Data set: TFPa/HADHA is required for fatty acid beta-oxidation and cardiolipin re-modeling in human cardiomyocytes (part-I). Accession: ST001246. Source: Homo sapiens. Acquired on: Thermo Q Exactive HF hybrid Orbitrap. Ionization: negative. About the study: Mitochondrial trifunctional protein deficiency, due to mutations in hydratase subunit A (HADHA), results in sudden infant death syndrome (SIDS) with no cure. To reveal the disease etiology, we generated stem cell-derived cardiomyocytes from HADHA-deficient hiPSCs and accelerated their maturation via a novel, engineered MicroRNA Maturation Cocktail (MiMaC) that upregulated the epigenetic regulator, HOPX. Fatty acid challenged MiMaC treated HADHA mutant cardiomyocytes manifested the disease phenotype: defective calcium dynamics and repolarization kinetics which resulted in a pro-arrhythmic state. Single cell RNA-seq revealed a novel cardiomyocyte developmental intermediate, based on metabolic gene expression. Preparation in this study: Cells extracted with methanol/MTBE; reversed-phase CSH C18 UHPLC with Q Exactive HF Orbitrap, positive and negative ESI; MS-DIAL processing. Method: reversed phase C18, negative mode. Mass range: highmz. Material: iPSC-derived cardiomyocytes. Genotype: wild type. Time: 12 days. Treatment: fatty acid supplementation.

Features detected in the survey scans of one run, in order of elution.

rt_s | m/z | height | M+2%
355 | 1327.104 | 3.0e4 | -
355 | 1578.161 | 2.9e4 | -
355 | 1561.205 | 2.8e4 | -
355 | 1493.113 | 2.5e4 | -
355 | 1629.256 | 2.3e4 | -
355 | 1280.087 | 2.2e4 | -
355 | 1695.238 | 2.1e4 | -
355 | 1225.859 | 1.8e4 | 45
355 | 1445.121 | 1.7e4 | -
355 | 1447.130 | 1.7e4 | -
355 | 1277.088 | 1.0e5 | -
355 | 1572.133 | 8.1e4 | -
355 | 1553.206 | 7.5e4 | -
355 | 1214.768 | 6.4e4 | -
355 | 1327.846 | 5.3e4 | -
355 | 1527.187 | 5.3e4 | -
355 | 1576.275 | 3.7e4 | 51
355 | 1450.059 | 3.5e4 | -
355 | 1399.865 | 2.9e4 | 54
355 | 1646.155 | 2.8e4 | -
355 | 1641.255 | 2.4e4 | 58
355 | 1389.845 | 2.2e4 | 64
356 | 1580.148 | 2.1e4 | -
356 | 1595.138 | 7.8e4 | -
356 | 1554.214 | 6.0e4 | -
356 | 1565.221 | 8.7e4 | 51
356 | 1571.141 | 8.6e4 | -
356 | 1594.133 | 8.2e4 | -
356 | 1632.210 | 6.4e4 | 76
356 | 1658.235 | 6.2e4 | 73
356 | 1532.151 | 5.3e4 | -
356 | 1647.231 | 4.4e4 | 46
356 | 1619.207 | 3.5e4 | -
356 | 1644.231 | 3.5e4 | -
356 | 1620.155 | 3.3e4 | -
356 | 1636.184 | 3.3e4 | -
356 | 1528.199 | 1.6e4 | -
357 | 1596.143 | 6.5e4 | -
357 | 1497.904 | 2.3e4 | -
357 | 1251.073 | 1.8e4 | -
357 | 1592.226 | 3.1e4 | -
357 | 1575.128 | 2.5e4 | -
357 | 1462.118 | 1.2e5 | -
357 | 1561.162 | 2.8e4 | -
358 | 1653.175 | 3.4e4 | -
358 | 1637.179 | 3.1e4 | -
358 | 1498.909 | 2.1e4 | 10
358 | 1551.138 | 5.3e4 | -
358 | 1600.138 | 2.8e4 | -
358 | 1650.189 | 1.1e5 | 56
358 | 1598.140 | 5.2e4 | -
358 | 1587.188 | 4.7e4 | -
358 | 1574.130 | 4.0e4 | -
358 | 1602.176 | 2.9e4 | 105
358 | 1622.165 | 2.9e4 | -
358 | 1354.124 | 2.4e4 | -
358 | 1668.175 | 2.3e4 | -
358 | 1732.195 | 2.1e4 | -
358 | 1339.946 | 2.1e4 | -
358 | 1267.853 | 1.7e4 | -
359 | 1617.250 | 1.3e5 | 46
359 | 1561.211 | 8.0e4 | -
359 | 1676.206 | 6.5e4 | 59
359 | 1597.154 | 5.8e4 | -
359 | 1699.262 | 3.7e4 | 51
359 | 1599.131 | 3.1e4 | -
359 | 1616.225 | 3.0e4 | -
359 | 1591.232 | 2.4e4 | -
359 | 1355.128 | 2.4e4 | 24
359 | 1685.249 | 1.7e4 | -
359 | 1550.138 | 5.9e4 | -
359 | 1713.276 | 2.5e4 | 69
359 | 1662.189 | 1.7e4 | -
359 | 1265.846 | 5.4e4 | -
359 | 1690.220 | 4.7e4 | 72
359 | 1526.153 | 3.6e4 | -
359 | 1589.237 | 1.8e4 | -
360 | 1666.312 | 2.0e4 | 44
360 | 1673.231 | 1.7e4 | 53
360 | 1663.200 | 1.8e4 | -
360 | 1680.339 | 2.4e4 | -
360 | 1548.133 | 1.2e5 | -
360 | 1725.276 | 3.7e4 | 55
360 | 1687.240 | 2.8e4 | -
361 | 1496.106 | 9.2e4 | 60
361 | 1554.193 | 4.9e4 | -
361 | 1552.160 | 4.9e4 | -
361 | 1642.245 | 4.8e4 | -
361 | 1613.137 | 4.4e4 | 38
361 | 1628.214 | 3.3e4 | 77
361 | 1739.292 | 2.6e4 | 62
361 | 1422.152 | 1.8e4 | 50
361 | 1646.284 | 3.4e4 | -
361 | 1534.120 | 1.6e4 | -
361 | 1553.182 | 6.6e4 | -
361 | 1277.087 | 5.3e4 | -
361 | 1555.189 | 3.2e4 | -
361 | 1301.086 | 2.9e4 | -
361 | 1407.975 | 1.8e4 | -
361 | 1638.169 | 6.3e4 | -
362 | 1347.119 | 1.1e5 | 11
362 | 1302.089 | 2.5e4 | -
363 | 1555.203 | 2.7e4 | -
363 | 1381.958 | 1.7e4 | 45
363 | 1640.161 | 6.6e4 | -
363 | 1613.197 | 5.7e4 | -
363 | 1303.100 | 4.7e4 | 49
363 | 1587.103 | 4.5e4 | -
363 | 1649.246 | 2.2e4 | -
363 | 1784.226 | 2.0e4 | -
363 | 1670.265 | 1.8e4 | -
363 | 1706.227 | 1.7e4 | -
363 | 1778.202 | 1.7e4 | -
363 | 1577.154 | 5.0e4 | -
363 | 1568.142 | 2.1e4 | -
363 | 1720.221 | 2.9e4 | -
364 | 1625.144 | 4.5e4 | -
364 | 1586.105 | 3.1e4 | -
364 | 1668.262 | 2.5e4 | -
364 | 1771.205 | 1.7e4 | -
364 | 1704.225 | 1.1e5 | 11
364 | 1647.239 | 9.7e4 | -
364 | 1638.174 | 9.5e4 | -
364 | 1269.082 | 6.1e4 | 34
364 | 1719.229 | 5.3e4 | -
364 | 1641.149 | 3.9e4 | -
364 | 1792.218 | 1.8e4 | -
364 | 1688.211 | 4.7e4 | -
364 | 1502.155 | 4.0e4 | 51
364 | 1785.222 | 2.7e4 | 32
364 | 1646.237 | 1.0e5 | -
365 | 1694.179 | 2.0e4 | -
365 | 1561.098 | 1.9e4 | -
365 | 1721.198 | 1.7e4 | -
365 | 1211.810 | 3.3e4 | -
365 | 1742.261 | 2.0e4 | 67
365 | 1601.159 | 1.8e4 | -
365 | 1728.241 | 3.1e4 | 58
365 | 1570.133 | 2.0e4 | -
365 | 1510.075 | 7.0e4 | -
365 | 1574.135 | 6.9e4 | 93
365 | 1480.129 | 2.9e4 | -
365 | 1599.141 | 2.5e4 | -
365 | 1670.149 | 2.4e4 | 67
365 | 1656.128 | 2.3e4 | 52
365 | 1365.078 | 2.2e4 | 53
365 | 1573.147 | 1.6e4 | -
366 | 1441.097 | 7.4e4 | -
366 | 1536.094 | 5.3e4 | -
366 | 1210.805 | 5.1e4 | -
366 | 1470.089 | 4.8e4 | -
366 | 1446.092 | 4.4e4 | 78
366 | 1529.205 | 4.2e4 | -
366 | 1592.116 | 3.5e4 | -
366 | 1510.163 | 3.4e4 | -
366 | 1277.844 | 2.2e4 | -
366 | 1484.108 | 2.0e4 | -
366 | 1468.070 | 1.9e4 | -
366 | 1686.262 | 1.6e4 | -
366 | 1560.091 | 1.6e4 | -
366 | 1602.168 | 2.2e4 | -
366 | 1530.213 | 3.6e4 | -
366 | 1442.105 | 2.0e4 | -
366 | 1469.071 | 1.8e4 | -
367 | 1497.108 | 1.2e5 | -
367 | 1614.171 | 6.2e4 | -
367 | 1616.180 | 3.9e4 | -
367 | 1518.085 | 3.8e4 | -
367 | 1617.147 | 2.8e4 | -
367 | 1601.157 | 2.6e4 | -
367 | 1518.176 | 2.2e4 | -
367 | 1478.114 | 1.9e4 | -
367 | 1479.173 | 1.7e4 | -
367 | 1615.173 | 6.3e4 | -
367 | 1618.147 | 1.7e4 | -
367 | 1622.173 | 3.6e4 | 98
367 | 1481.907 | 2.1e4 | 36
368 | 1568.089 | 2.3e4 | -
368 | 1550.196 | 3.5e4 | 41
368 | 1570.076 | 2.8e4 | -
368 | 1552.112 | 1.9e4 | -
368 | 1640.187 | 4.3e4 | 48
368 | 1544.099 | 4.2e4 | -
368 | 1504.116 | 3.7e4 | -
368 | 1648.190 | 3.3e4 | -
368 | 1342.105 | 2.9e4 | -
368 | 1578.066 | 2.8e4 | -
368 | 1556.086 | 1.9e4 | -
368 | 1542.180 | 1.3e5 | 28
368 | 1528.114 | 1.1e5 | 82
368 | 1555.220 | 4.5e4 | -
368 | 1602.100 | 4.4e4 | 88
368 | 1598.179 | 2.8e4 | -
368 | 1613.155 | 2.5e4 | -
369 | 1509.131 | 6.1e4 | -
369 | 1575.200 | 3.0e4 | -
369 | 1577.207 | 2.8e4 | -
369 | 1584.090 | 2.1e4 | -
369 | 1678.088 | 1.7e4 | 62
370 | 1460.107 | 7.5e4 | 56
